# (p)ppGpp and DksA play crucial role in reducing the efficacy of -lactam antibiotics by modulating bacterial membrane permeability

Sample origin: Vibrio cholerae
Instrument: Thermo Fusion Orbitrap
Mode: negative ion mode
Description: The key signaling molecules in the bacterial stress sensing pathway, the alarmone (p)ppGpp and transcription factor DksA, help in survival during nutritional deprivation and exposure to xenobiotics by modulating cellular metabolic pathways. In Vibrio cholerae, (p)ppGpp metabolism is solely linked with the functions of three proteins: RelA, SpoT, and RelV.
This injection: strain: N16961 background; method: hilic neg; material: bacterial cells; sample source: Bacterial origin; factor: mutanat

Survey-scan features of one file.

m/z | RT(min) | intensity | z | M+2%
360.932 | 7.74 | 2.7e4 | - | -
259.023 | 7.74 | 1.5e4 | - | -
434.922 | 7.74 | 1.2e4 | - | -
180.840 | 7.74 | 1.1e4 | - | -
598.871 | 7.74 | 8.2e3 | - | -
458.884 | 7.74 | 7.0e3 | - | -
356.104 | 7.74 | 6.3e3 | - | -
312.901 | 7.74 | 6.3e3 | - | -
574.828 | 7.74 | 5.3e3 | - | -
72.993 | 7.74 | 5.2e3 | - | -
680.875 | 7.74 | 5.1e3 | - | -
558.854 | 7.74 | 5.0e3 | - | -
662.908 | 7.74 | 5.0e3 | - | -
576.824 | 7.74 | 4.9e3 | - | -
134.047 | 7.77 | 5.2e4 | - | -
92.928 | 7.77 | 4.5e4 | - | -
94.925 | 7.77 | 3.2e4 | - | -
336.945 | 7.77 | 1.5e4 | - | -
228.205 | 7.77 | 1.5e4 | - | -
418.891 | 7.77 | 1.4e4 | - | -
146.046 | 7.77 | 1.3e4 | - | -
135.031 | 7.77 | 8.1e3 | - | -
240.908 | 7.77 | 7.9e3 | - | -
191.108 | 7.77 | 6.8e3 | - | -
410.878 | 7.77 | 5.9e3 | - | -
214.866 | 7.77 | 5.7e3 | - | -
314.898 | 7.77 | 5.6e3 | - | -
215.033 | 7.77 | 5.4e3 | - | -
696.849 | 7.77 | 4.8e3 | - | -
478.912 | 7.77 | 4.7e3 | - | -
394.904 | 7.77 | 4.6e3 | - | -
238.911 | 7.80 | 2.4e4 | - | -
374.245 | 7.80 | 2.0e4 | - | -
254.942 | 7.80 | 1.3e4 | - | -
540.913 | 7.80 | 1.2e4 | - | -
458.910 | 7.80 | 1.2e4 | - | -
113.024 | 7.80 | 1.2e4 | - | -
498.902 | 7.80 | 8.9e3 | - | -
141.092 | 7.80 | 6.5e3 | - | -
330.872 | 7.80 | 6.0e3 | - | -
118.918 | 7.80 | 5.7e3 | - | -
135.895 | 7.80 | 5.4e3 | - | -
476.850 | 7.80 | 5.3e3 | - | -
436.920 | 7.80 | 5.2e3 | - | -
600.869 | 7.80 | 5.2e3 | - | -
420.888 | 7.83 | 7.6e3 | - | -
394.846 | 7.83 | 5.9e3 | - | -
127.076 | 7.83 | 5.8e3 | - | -
123.028 | 7.83 | 5.4e3 | - | -
336.888 | 7.86 | 1.9e4 | - | -
318.922 | 7.86 | 1.6e4 | - | -
516.868 | 7.86 | 1.2e4 | - | -
450.896 | 7.86 | 9.5e3 | - | -
474.941 | 7.86 | 8.4e3 | - | -
556.803 | 7.86 | 7.9e3 | - | -
196.900 | 7.86 | 7.1e3 | - | -
474.857 | 7.86 | 6.8e3 | - | -
518.865 | 7.86 | 5.7e3 | - | -
482.871 | 7.86 | 5.7e3 | - | -
230.898 | 7.86 | 5.6e3 | - | -
123.009 | 7.86 | 5.1e3 | - | -
458.826 | 7.86 | 5.1e3 | - | -
121.944 | 7.86 | 5.0e3 | - | -
141.038 | 7.86 | 4.9e3 | - | -
294.961 | 7.89 | 1.9e4 | - | -
294.877 | 7.89 | 9.9e3 | - | -
229.012 | 7.89 | 8.9e3 | - | -
435.270 | 7.89 | 7.0e3 | - | -
354.917 | 7.89 | 6.9e3 | - | -
616.842 | 7.89 | 6.1e3 | - | -
452.894 | 7.89 | 5.9e3 | - | -
492.823 | 7.89 | 5.9e3 | - | -
396.844 | 7.89 | 5.6e3 | - | -
494.821 | 7.89 | 5.1e3 | - | -
274.887 | 7.89 | 5.0e3 | - | -
178.062 | 7.89 | 4.7e3 | - | -
178.840 | 7.92 | 1.2e4 | - | -
191.020 | 7.95 | 1.4e4 | - | -
78.959 | 7.95 | 1.4e4 | - | -
154.062 | 7.95 | 1.2e4 | - | -
434.865 | 7.95 | 1.2e4 | - | -
532.842 | 7.95 | 1.1e4 | - | -
436.862 | 7.95 | 7.5e3 | - | -
280.927 | 7.95 | 7.4e3 | - | -
396.909 | 7.95 | 6.9e3 | - | -
264.914 | 7.95 | 6.5e3 | - | -
572.835 | 7.95 | 6.2e3 | - | -
454.868 | 7.95 | 4.8e3 | - | -
592.798 | 7.95 | 4.7e3 | - | -
236.971 | 7.95 | 4.7e3 | - | -
134.866 | 7.95 | 4.6e3 | - | -
390.294 | 7.97 | 1.8e4 | - | -
312.843 | 7.97 | 1.1e4 | - | -
180.840 | 7.97 | 8.9e3 | - | -
416.899 | 7.97 | 8.5e3 | - | -
147.030 | 7.97 | 5.3e3 | - | -
498.845 | 7.97 | 5.0e3 | - | -
140.035 | 7.97 | 4.8e3 | - | -
278.929 | 8.00 | 4.6e4 | - | -
88.040 | 8.00 | 1.6e4 | - | -
392.854 | 8.00 | 8.5e3 | - | -
132.868 | 8.00 | 8.1e3 | - | -
241.181 | 8.00 | 7.9e3 | - | -
128.959 | 8.00 | 7.2e3 | - | -
375.275 | 8.00 | 6.6e3 | - | -
352.919 | 8.03 | 1.5e4 | - | -
338.989 | 8.03 | 1.1e4 | - | -
338.885 | 8.03 | 8.1e3 | - | -
614.845 | 8.03 | 7.7e3 | - | -
171.006 | 8.03 | 7.3e3 | - | -
328.875 | 8.03 | 7.0e3 | - | -
510.795 | 8.03 | 6.5e3 | - | -
474.222 | 8.03 | 6.3e3 | - | -
412.818 | 8.03 | 5.8e3 | - | -
143.978 | 8.03 | 5.6e3 | - | -
596.822 | 8.03 | 5.2e3 | - | -
254.885 | 8.06 | 3.0e4 | - | -
392.938 | 8.06 | 1.4e4 | - | -
534.839 | 8.06 | 9.9e3 | - | -
372.864 | 8.06 | 6.3e3 | - | -
590.802 | 8.06 | 6.0e3 | - | -
380.889 | 8.06 | 5.7e3 | - | -
376.906 | 8.09 | 2.4e4 | - | -
556.887 | 8.09 | 9.2e3 | - | -
410.820 | 8.09 | 5.9e3 | - | -
214.950 | 8.09 | 4.8e3 | - | -
172.063 | 8.09 | 4.6e3 | - | -
134.895 | 8.12 | 3.8e4 | - | -
236.919 | 8.12 | 2.2e4 | - | -
220.887 | 8.12 | 7.9e3 | - | -
388.838 | 8.12 | 6.5e3 | - | -
514.876 | 8.12 | 6.4e3 | - | -
134.865 | 8.12 | 5.8e3 | - | -
494.886 | 8.12 | 5.2e3 | - | -
280.909 | 8.12 | 5.1e3 | - | -
510.860 | 8.12 | 5.1e3 | - | -
130.051 | 8.15 | 5.6e3 | - | -
157.052 | 8.15 | 5.3e3 | - | -
134.047 | 8.18 | 3.9e4 | - | -
161.045 | 8.18 | 1.2e4 | - | -
400.867 | 8.18 | 6.6e3 | - | -
131.035 | 8.18 | 5.9e3 | - | -
220.793 | 8.18 | 5.1e3 | - | -
96.922 | 8.18 | 5.0e3 | - | -
654.780 | 8.18 | 4.6e3 | - | -
428.849 | 8.18 | 4.6e3 | - | -
354.859 | 8.21 | 1.3e4 | - | -
490.831 | 8.21 | 6.8e3 | - | -
314.841 | 8.21 | 5.4e3 | - | -
154.928 | 8.24 | 8.1e3 | - | -
412.883 | 8.24 | 7.1e3 | - | -
426.852 | 8.24 | 6.5e3 | - | -
572.777 | 8.24 | 5.5e3 | - | -
100.004 | 8.24 | 4.7e3 | - | -
314.906 | 8.27 | 1.0e4 | - | -
154.947 | 8.27 | 4.8e3 | - | -
108.902 | 8.30 | 4.1e4 | - | -
310.851 | 8.30 | 1.3e4 | - | -
572.860 | 8.30 | 9.9e3 | - | -
159.114 | 8.30 | 8.6e3 | - | -
630.819 | 8.30 | 8.0e3 | - | -
290.861 | 8.30 | 6.5e3 | - | -
588.809 | 8.30 | 5.4e3 | - | -
180.088 | 8.30 | 5.3e3 | - | -
670.754 | 8.30 | 5.0e3 | - | -
346.928 | 8.30 | 4.7e3 | - | -
194.947 | 8.33 | 1.6e4 | - | -
368.893 | 8.33 | 1.5e4 | - | -
270.916 | 8.33 | 1.4e4 | - | -
212.874 | 8.33 | 9.1e3 | - | -
318.864 | 8.33 | 8.5e3 | - | -
466.787 | 8.33 | 7.0e3 | - | -
508.798 | 8.33 | 7.0e3 | - | -
113.061 | 8.33 | 5.5e3 | - | -
94.030 | 8.33 | 5.1e3 | - | -
165.019 | 8.36 | 2.4e4 | - | -
230.840 | 8.36 | 9.8e3 | - | -
279.233 | 8.36 | 7.0e3 | - | -
134.944 | 8.36 | 4.8e3 | - | -
118.969 | 8.39 | 3.4e4 | - | -
417.322 | 8.39 | 2.8e4 | - | -
325.184 | 8.39 | 2.4e4 | - | -
434.266 | 8.39 | 2.1e4 | - | -
180.840 | 8.39 | 1.0e4 | - | -
272.838 | 8.39 | 6.4e3 | - | -
136.923 | 8.39 | 5.2e3 | - | -
256.882 | 8.42 | 1.2e4 | - | -
344.849 | 8.42 | 9.3e3 | - | -
608.772 | 8.42 | 6.8e3 | - | -
87.020 | 8.42 | 6.1e3 | - | -
269.249 | 8.45 | 7.7e3 | - | -
474.883 | 8.48 | 1.1e4 | - | -
606.776 | 8.48 | 6.6e3 | - | -
170.902 | 8.51 | 9.7e3 | - | -
123.020 | 8.51 | 4.7e3 | - | -
243.075 | 8.54 | 3.0e4 | - | -
227.101 | 8.54 | 2.8e4 | - | -
219.031 | 8.54 | 2.0e4 | - | -
203.057 | 8.54 | 1.7e4 | - | -
246.050 | 8.54 | 1.0e4 | - | -
